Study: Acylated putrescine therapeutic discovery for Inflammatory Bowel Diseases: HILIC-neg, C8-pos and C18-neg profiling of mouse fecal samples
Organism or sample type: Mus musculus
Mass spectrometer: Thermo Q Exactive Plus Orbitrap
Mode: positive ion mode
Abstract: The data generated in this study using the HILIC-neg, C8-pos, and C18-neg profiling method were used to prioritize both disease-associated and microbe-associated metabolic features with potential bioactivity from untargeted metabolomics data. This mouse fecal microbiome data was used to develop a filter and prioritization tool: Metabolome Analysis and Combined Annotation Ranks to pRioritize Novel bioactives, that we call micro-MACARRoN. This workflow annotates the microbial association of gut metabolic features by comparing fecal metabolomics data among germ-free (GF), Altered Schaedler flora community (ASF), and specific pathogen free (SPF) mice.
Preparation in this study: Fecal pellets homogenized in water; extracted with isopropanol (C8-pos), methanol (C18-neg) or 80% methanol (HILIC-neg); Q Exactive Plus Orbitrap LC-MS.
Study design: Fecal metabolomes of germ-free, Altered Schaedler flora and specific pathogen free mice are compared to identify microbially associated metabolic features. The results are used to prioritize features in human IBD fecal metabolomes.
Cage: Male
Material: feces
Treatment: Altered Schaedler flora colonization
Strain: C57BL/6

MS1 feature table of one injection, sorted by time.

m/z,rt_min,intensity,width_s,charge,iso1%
720.553,8.44,4.9e5,3,1,49
572.503,8.44,4.5e5,4,1,52
766.578,8.44,2.8e5,4,1,38
708.461,8.44,6.3e5,4,-,-
852.291,8.44,5.7e5,6,-,-
632.720,8.45,9.9e5,8,2,51
810.731,8.45,6.7e5,3,1,55
837.281,8.45,4.9e5,8,-,-
691.256,8.45,4.7e5,6,2,61
967.770,8.45,3.2e5,3,1,61
622.466,8.45,2.5e5,7,-,-
585.441,8.45,7.5e5,7,-,-
518.455,8.45,5.9e5,4,1,38
680.504,8.45,4.9e5,9,-,-
680.752,8.45,2.9e5,5,-,-
547.490,8.45,2.8e5,3,-,-
915.664,8.45,2.6e5,3,-,-
775.245,8.45,2.6e5,6,-,-
562.481,8.45,2.5e5,2,1,36
789.921,8.45,2.4e5,6,-,-
901.323,8.45,2.4e5,4,-,-
569.676,8.45,2.4e5,2,2,103
837.950,8.46,6.2e5,8,-,-
691.005,8.46,4.2e5,3,2,103
709.465,8.46,2.7e5,4,-,-
773.908,8.46,1.0e6,8,-,-
632.469,8.46,7.4e5,7,2,122
806.567,8.47,1.1e6,4,1,55
573.933,8.47,1.1e6,8,2,104
822.606,8.47,5.6e5,8,3,142
823.609,8.47,4.9e5,4,-,-
611.209,8.47,4.3e5,8,-,-
574.184,8.47,1.3e6,8,-,-
621.714,8.47,1.1e6,8,2,45
621.463,8.47,7.9e5,7,-,-
823.274,8.47,7.2e5,6,-,-
552.498,8.47,3.3e5,4,1,50
739.037,8.47,2.6e5,1,2,45
809.268,8.47,2.6e5,6,-,-
807.930,8.47,6.5e5,8,-,-
512.503,8.47,5.6e5,5,1,38
574.685,8.47,4.4e5,7,-,-
900.990,8.48,3.9e5,3,-,-
621.964,8.49,7.3e5,9,-,-
594.508,8.49,3.4e5,3,1,40
395.366,8.49,3.1e5,7,-,-
495.476,8.49,2.7e5,6,-,-
537.394,8.49,7.3e5,4,-,-
669.494,8.49,5.8e5,6,-,-
599.465,8.49,4.0e5,3,1,50
535.471,8.49,3.3e5,5,1,46
657.987,8.50,5.0e5,9,-,-
668.993,8.50,4.2e5,7,-,-
515.412,8.50,3.7e5,5,1,32
463.450,8.50,3.0e5,4,1,34
532.438,8.51,1.1e6,4,1,31
808.265,8.51,8.3e5,10,-,-
669.244,8.51,7.2e5,9,2,41
848.537,8.51,6.9e5,3,1,48
865.527,8.51,5.4e5,3,1,46
760.484,8.51,4.7e5,4,-,-
808.933,8.51,4.2e5,4,-,-
696.648,8.51,4.1e5,3,1,51
546.454,8.51,3.0e5,4,1,35
885.979,8.51,2.8e5,7,3,104
585.831,8.51,2.3e5,2,-,-
871.303,8.51,3.1e5,2,3,136
503.443,8.51,2.4e5,4,-,-
610.456,8.51,7.1e5,7,-,-
854.573,8.51,2.9e5,5,1,47
796.524,8.51,2.5e5,3,1,53
577.518,8.52,3.2e5,7,-,-
822.455,8.52,2.5e5,5,-,-
719.530,8.52,3.3e5,4,-,-
562.517,8.53,1.4e6,4,1,42
738.503,8.53,1.4e6,4,1,45
610.958,8.53,7.8e5,8,-,-
804.550,8.53,8.3e5,3,1,51
658.488,8.53,5.7e5,7,-,-
600.203,8.53,3.2e5,7,-,-
706.019,8.53,3.0e5,2,-,-
666.638,8.53,2.9e5,4,-,-
694.510,8.53,2.9e5,5,-,-
610.708,8.54,1.0e6,7,1,7
793.255,8.54,7.2e5,8,-,-
658.238,8.54,7.0e5,8,2,50
647.482,8.54,5.8e5,7,-,-
808.602,8.54,5.6e5,7,-,-
793.924,8.55,7.3e5,8,-,-
599.952,8.55,7.1e5,8,-,-
648.496,8.55,4.4e5,4,1,36
564.536,8.55,3.6e5,3,1,30
871.973,8.55,3.2e5,6,-,-
705.768,8.55,3.2e5,7,2,50
728.618,8.55,5.5e5,4,1,62
586.517,8.55,4.0e5,6,1,48
794.259,8.55,4.3e5,6,-,-
560.501,8.55,4.2e5,4,1,46
538.519,8.56,1.0e6,4,1,41
793.590,8.56,9.7e5,7,-,-
588.945,8.56,8.4e5,9,-,-
586.438,8.56,4.8e5,3,1,40
856.963,8.56,4.8e5,8,1,31
694.761,8.56,4.1e5,7,-,-
733.574,8.56,2.7e5,4,-,-
647.231,8.56,7.9e5,8,-,-
636.476,8.56,5.9e5,8,-,-
599.448,8.56,5.2e5,6,-,-
568.565,8.56,3.8e5,4,1,36
615.497,8.56,3.1e5,4,1,51
596.521,8.56,2.7e5,4,1,52
646.540,8.57,1.4e6,3,1,39
588.695,8.57,1.2e6,9,1,7
646.980,8.57,6.3e5,6,-,-
636.726,8.57,4.0e5,8,-,-
599.701,8.57,8.9e5,7,-,-
842.288,8.57,5.3e5,8,3,76
857.298,8.57,4.4e5,7,-,-
647.733,8.58,4.7e5,7,-,-
856.629,8.58,3.0e5,7,-,-
584.561,8.58,3.4e5,4,1,44
606.543,8.58,3.3e5,4,1,39
601.495,8.58,3.0e5,3,1,46
705.519,8.58,2.7e5,10,1,29
603.436,8.58,2.3e5,4,1,41
588.444,8.59,9.5e5,9,1,23
746.569,8.59,5.1e5,5,1,49
589.196,8.59,5.1e5,7,-,-
709.522,8.59,4.1e5,9,1,38
695.012,8.59,3.1e5,7,-,-
704.522,8.59,2.9e5,6,-,-
777.548,8.59,2.7e5,5,1,33
635.974,8.60,6.2e5,8,1,29
778.580,8.60,1.2e6,8,-,-
636.225,8.60,8.5e5,8,-,-
537.535,8.60,4.5e5,4,1,39
841.954,8.60,3.9e5,8,-,-
941.616,8.60,2.4e5,4,1,63
683.504,8.61,3.3e5,7,2,120
828.281,8.62,2.9e5,7,-,-
683.755,8.62,4.8e5,6,2,48
890.986,8.63,2.5e5,9,-,-
625.218,8.63,7.7e5,9,2,45
672.748,8.63,5.9e5,8,-,-
624.967,8.63,5.6e5,8,2,114
827.278,8.63,4.4e5,8,3,144
672.497,8.63,4.1e5,8,1,42
614.713,8.63,3.6e5,7,-,-
875.976,8.64,3.0e5,6,1,45
672.999,8.64,4.6e5,7,-,-
812.602,8.64,4.2e5,5,1,60
409.382,8.65,5.2e5,6,-,-
279.231,8.65,2.8e5,13,-,-
874.552,8.65,2.5e5,4,1,51
806.565,8.65,1.4e6,4,1,49
614.212,8.65,8.2e5,9,-,-
742.537,8.65,5.8e5,4,1,41
583.469,8.65,5.5e5,4,1,40
754.633,8.65,3.0e5,4,1,50
625.423,8.65,2.9e5,4,1,48
614.462,8.66,5.4e5,7,-,-
543.476,8.66,4.0e5,4,1,41
673.250,8.66,2.9e5,7,-,-
661.741,8.66,6.4e5,8,-,-
592.529,8.66,3.4e5,3,1,45
797.927,8.67,8.6e5,9,-,-
808.582,8.67,6.9e5,5,1,57
613.961,8.67,5.4e5,9,-,-
876.311,8.67,3.1e5,9,3,91
692.521,8.67,1.2e6,3,1,39
798.596,8.67,8.2e5,9,-,-
812.937,8.67,8.0e5,7,-,-
756.550,8.67,6.2e5,4,1,45
813.271,8.67,5.5e5,7,-,-
861.301,8.67,2.7e5,8,3,155
603.534,8.67,2.5e5,4,1,38
812.623,8.68,1.2e6,3,1,51
650.484,8.68,4.9e5,8,2,112
661.491,8.68,4.8e5,6,2,103
603.707,8.68,4.7e5,8,-,-
880.589,8.68,3.3e5,4,1,48
709.020,8.68,2.3e5,5,1,37
790.639,8.69,9.3e5,4,1,48
709.271,8.69,2.8e5,8,-,-
602.954,8.69,7.7e5,9,-,-
798.931,8.69,4.9e5,9,-,-
798.262,8.70,1.2e6,8,1,19
650.735,8.70,6.7e5,8,-,-
662.243,8.70,3.4e5,8,-,-
846.625,8.70,2.7e5,9,-,-
603.457,8.71,7.4e5,9,-,-
904.590,8.71,2.7e5,4,1,50
603.205,8.71,1.1e6,9,1,9
610.531,8.71,4.6e5,6,1,18
687.510,8.71,3.9e5,6,-,-
640.230,8.71,3.7e5,8,-,-
651.236,8.71,3.2e5,7,-,-
599.406,8.71,5.4e5,5,-,-
698.265,8.71,3.7e5,6,-,-
846.960,8.72,4.3e5,7,-,-
564.534,8.72,3.3e5,7,-,-
383.366,8.73,1.2e6,5,1,33
622.540,8.73,8.0e5,6,1,50
803.563,8.73,2.7e5,4,1,50
600.410,8.73,2.5e5,5,-,-
629.453,8.74,7.5e5,6,1,43
639.728,8.74,7.1e5,8,-,-
628.973,8.74,4.3e5,9,-,-
676.503,8.74,3.5e5,7,-,-
698.516,8.74,3.3e5,6,-,-
731.606,8.74,3.2e5,4,1,50
591.440,8.74,2.6e5,5,1,29
687.008,8.74,2.4e5,8,1,46
523.471,8.74,2.4e5,6,1,39
832.619,8.74,4.2e5,7,-,-
772.584,8.75,7.7e5,4,1,49
639.979,8.75,5.1e5,8,-,-
792.595,8.75,4.5e5,5,-,-
488.446,8.75,3.6e5,3,1,33
526.519,8.75,3.3e5,5,1,37
770.613,8.75,2.5e5,5,1,46
563.464,8.75,1.3e6,4,1,38
558.508,8.75,8.1e5,4,1,44
687.258,8.75,3.8e5,7,2,57
847.294,8.75,3.5e5,7,-,-
832.285,8.75,4.7e5,8,-,-
551.424,8.76,5.4e5,7,-,-
627.534,8.76,5.0e5,4,1,45
628.722,8.76,6.4e5,7,2,44
628.471,8.76,4.6e5,9,1,27
618.217,8.76,4.4e5,7,-,-
649.516,8.76,3.9e5,4,1,42
637.458,8.76,3.2e5,4,1,53
676.252,8.77,5.2e5,8,2,57
712.775,8.77,2.3e5,7,-,-
817.943,8.77,6.1e5,9,-,-
831.950,8.78,3.6e5,7,-,-
676.001,8.78,3.3e5,9,-,-
665.497,8.79,4.3e5,9,-,-
601.477,8.79,6.6e5,4,-,-
818.278,8.79,3.6e5,9,-,-
713.026,8.79,2.4e5,4,-,-
596.523,8.80,4.3e5,5,-,-
664.994,8.80,3.7e5,7,-,-
723.536,8.80,3.3e5,6,-,-
817.609,8.80,8.2e5,9,-,-
602.481,8.80,2.7e5,4,1,29
617.715,8.81,9.2e5,9,1,9
700.526,8.81,8.8e5,4,1,46
617.466,8.81,6.9e5,8,2,108
537.487,8.81,5.8e5,7,1,37
693.562,8.81,5.4e5,4,1,37
796.625,8.81,2.5e5,3,1,45
850.553,8.81,2.5e5,3,1,49
665.531,8.81,1.4e6,5,1,42
665.245,8.81,5.3e5,7,2,57
654.489,8.81,4.2e5,8,-,-
281.247,8.81,3.5e5,5,1,21
559.469,8.81,3.5e5,4,-,-
263.236,8.81,2.4e5,9,-,-
481.401,8.82,2.7e5,3,-,-
654.239,8.82,5.8e5,8,2,60
742.573,8.83,8.5e5,4,1,44
476.445,8.83,6.1e5,4,1,37
718.537,8.83,1.4e6,4,1,45
724.525,8.83,8.4e5,4,1,46
663.494,8.83,8.3e5,3,1,44
817.275,8.83,6.2e5,9,-,-
766.573,8.83,1.1e6,4,1,46
744.588,8.83,5.6e5,4,1,49
653.988,8.83,4.6e5,6,-,-
679.755,8.83,4.0e5,8,-,-
851.966,8.83,3.4e5,6,-,-
643.734,8.83,2.4e5,6,-,-
693.406,8.83,2.4e5,4,2,42
658.539,8.84,9.7e5,4,1,46
690.510,8.84,3.3e5,4,-,-
701.768,8.84,3.1e5,7,2,70
780.566,8.84,2.4e5,4,-,-
660.575,8.85,4.8e5,5,-,-
680.006,8.85,3.3e5,7,-,-
810.600,8.86,6.7e5,7,1,52
643.483,8.86,5.0e5,7,2,52
566.550,8.86,4.1e5,4,1,47
678.544,8.86,3.6e5,4,-,-
702.020,8.86,3.5e5,5,-,-
774.606,8.86,3.0e5,3,1,45
851.297,8.86,2.8e5,6,3,168
701.463,8.86,2.5e5,3,1,63
675.566,8.86,1.2e6,4,1,57
599.501,8.86,1.0e6,3,1,35
692.403,8.86,6.2e5,4,2,101
779.562,8.86,4.8e5,4,-,-
690.762,8.86,4.2e5,6,2,43
683.501,8.86,3.8e5,4,1,40
628.588,8.86,2.6e5,3,1,46
809.601,8.86,2.5e5,3,-,-
691.013,8.87,4.6e5,4,-,-
692.560,8.87,2.7e5,3,-,-
837.625,8.87,2.7e5,7,-,-
638.550,8.87,2.4e5,3,-,-
366.139,8.88,4.4e5,7,-,-
680.257,8.88,3.1e5,5,-,-
643.231,8.88,6.4e5,6,-,-
642.980,8.88,4.0e5,8,-,-
514.518,8.88,3.4e5,3,1,38
836.622,8.88,5.2e5,7,-,-
591.439,8.88,2.3e5,7,1,43
423.398,8.89,3.2e5,5,1,32
772.627,8.89,6.9e5,4,1,51
631.975,8.89,5.4e5,9,-,-
864.652,8.90,1.2e6,3,1,53
794.610,8.90,1.2e6,4,1,49
632.226,8.90,8.7e5,9,2,47
842.670,8.90,8.3e5,4,1,59
836.956,8.90,6.0e5,9,3,77
705.411,8.90,5.0e5,5,1,49
668.749,8.90,4.5e5,8,-,-
549.486,8.90,2.8e5,5,-,-
653.549,8.90,2.5e5,6,-,-
464.445,8.90,2.4e5,4,1,42
598.540,8.90,6.5e5,4,1,38
679.504,8.90,2.8e5,7,-,-
591.486,8.91,2.3e5,4,-,-
705.913,8.92,4.1e5,4,-,-
669.000,8.92,3.4e5,6,-,-
826.636,8.92,3.7e5,4,1,46
716.279,8.92,3.3e5,2,-,-
834.599,8.92,2.7e5,4,-,-
669.250,8.92,2.4e5,5,-,-
668.498,8.93,2.4e5,6,-,-
705.273,8.93,2.4e5,6,-,-
763.567,8.94,4.9e5,3,1,39
385.382,8.94,2.9e5,6,-,-
657.493,8.94,2.7e5,7,-,-
601.422,8.94,1.3e6,6,1,46
613.422,8.95,8.7e5,4,1,49
627.495,8.95,4.8e5,3,1,40
750.540,8.95,4.0e5,4,-,-
610.482,8.95,3.5e5,3,1,44
622.539,8.95,3.1e5,4,-,-
572.524,8.95,2.6e5,6,1,46
449.153,8.96,2.9e5,7,1,29
577.479,8.96,4.7e5,5,1,41
381.297,8.96,3.9e5,7,-,-
545.490,8.96,1.2e6,4,1,38
505.497,8.96,9.1e5,4,1,36
554.550,8.96,7.7e5,4,1,37
580.529,8.96,5.3e5,4,1,40
353.265,8.96,4.4e5,8,1,27
657.742,8.96,4.2e5,9,-,-
238.067,8.96,3.0e5,15,-,-
585.485,8.96,2.8e5,3,1,44
870.979,8.96,2.3e5,7,-,-
744.552,8.97,1.2e6,4,1,48
563.503,8.97,9.8e5,4,1,43
306.276,8.97,4.4e5,8,-,-
657.993,8.97,2.9e5,9,-,-
646.987,8.97,4.7e5,7,-,-
278.245,8.97,2.6e5,8,-,-
647.238,8.98,3.0e5,9,-,-
718.573,8.98,2.3e5,4,1,48
676.527,8.99,4.2e5,4,1,44
720.589,8.99,3.9e5,4,1,38
726.542,8.99,2.5e5,6,-,-
855.969,8.99,2.4e5,9,3,160
832.581,9.00,2.5e5,3,1,44
768.552,9.00,5.7e5,3,1,47
568.566,9.00,2.5e5,7,-,-
646.486,9.00,4.1e5,7,1,32
694.015,9.00,2.5e5,3,-,-
694.267,9.01,2.9e5,7,-,-
737.552,9.02,9.6e5,4,1,50
646.736,9.02,5.8e5,8,-,-
593.513,9.03,5.6e5,3,-,-
651.566,9.03,5.1e5,4,-,-
732.597,9.03,4.6e5,3,1,46
683.260,9.03,2.7e5,7,-,-
337.273,9.03,1.2e6,3,1,26
566.550,9.04,2.5e5,6,1,51
652.566,9.04,2.8e5,3,1,36
659.502,9.04,2.4e5,4,1,42
774.600,9.04,4.3e5,5,1,57
672.253,9.04,3.5e5,7,2,57
612.590,9.04,3.1e5,4,-,-
983.873,9.05,7.6e5,3,1,75
473.435,9.06,3.2e5,4,1,43
366.139,9.06,2.8e5,5,-,-
504.477,9.07,6.2e5,4,1,42
699.412,9.07,5.0e5,3,2,77
661.497,9.07,3.9e5,8,-,-
875.651,9.07,2.6e5,8,1,35
495.417,9.08,1.3e6,4,1,33
565.566,9.08,8.2e5,5,1,38
660.996,9.09,3.4e5,8,1,38
790.558,9.10,2.7e5,7,1,46
661.247,9.11,4.7e5,7,2,49
828.519,9.11,3.7e5,3,1,57
603.495,9.11,2.8e5,3,1,46
592.448,9.11,2.3e5,3,-,-
